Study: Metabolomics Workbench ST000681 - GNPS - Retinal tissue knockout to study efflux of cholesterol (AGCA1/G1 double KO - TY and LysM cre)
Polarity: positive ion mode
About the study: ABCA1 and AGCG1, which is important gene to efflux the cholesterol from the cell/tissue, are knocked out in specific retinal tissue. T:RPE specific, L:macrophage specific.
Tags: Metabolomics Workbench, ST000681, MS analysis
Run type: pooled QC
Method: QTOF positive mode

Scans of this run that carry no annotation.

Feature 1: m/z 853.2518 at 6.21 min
768.5871 (100)
762.5786 (78)
759.5723 (35)
184.0726 (26)
760.5755 (22)
758.5737 (20)

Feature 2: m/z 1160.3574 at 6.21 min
768.5836 (100)
762.5830 (68)
759.5709 (45)
758.5692 (41)
780.5571 (36)
760.5724 (21)
781.5579 (17)
804.5593 (16)
184.0736 (12)
782.5729 (12)
853.2679 (5)

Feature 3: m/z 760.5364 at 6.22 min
184.0731 (100)
185.0757 (52)
186.0775 (31)
758.1564 (12)
125.0001 (6)

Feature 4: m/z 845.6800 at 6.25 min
808.5864 (100)
184.0730 (66)
758.5699 (53)
787.5958 (16)

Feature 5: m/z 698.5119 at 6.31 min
429.3752 (100)
165.0913 (50)
163.1118 (9)
191.1077 (7)
429.2230 (7)
177.0891 (6)
335.2646 (6)
149.0976 (5)
681.4623 (5)
205.1211 (5)
289.2135 (5)
364.2619 (5)
137.0982 (5)
219.1369 (4)
173.1317 (4)

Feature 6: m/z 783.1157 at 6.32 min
184.0731 (100)
748.5756 (65)
778.5831 (29)
746.5723 (20)
185.0755 (15)
781.5587 (4)

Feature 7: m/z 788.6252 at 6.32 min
783.5772 (100)
184.0727 (39)
185.0760 (12)
186.0776 (10)
782.5695 (8)
748.5758 (7)

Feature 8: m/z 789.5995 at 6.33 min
789.6049 (100)
783.5764 (98)
184.0728 (59)
185.0752 (27)
186.0775 (27)
782.5765 (10)
187.0796 (7)

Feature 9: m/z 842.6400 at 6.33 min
784.5872 (100)
842.6387 (26)
796.5889 (19)
184.0726 (15)
816.6012 (7)
758.5725 (6)

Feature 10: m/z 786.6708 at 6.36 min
184.0727 (100)
185.0751 (40)
186.0768 (24)
784.0895 (12)
772.5908 (6)
124.9994 (5)

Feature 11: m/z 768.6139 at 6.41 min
579.5360 (100)
184.0728 (66)
627.5277 (16)
766.5775 (16)
185.0757 (15)
751.5511 (9)
186.0774 (6)
625.5197 (6)

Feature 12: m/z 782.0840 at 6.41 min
184.0726 (100)
768.5850 (99)
579.5353 (39)
627.5253 (7)
185.0759 (6)
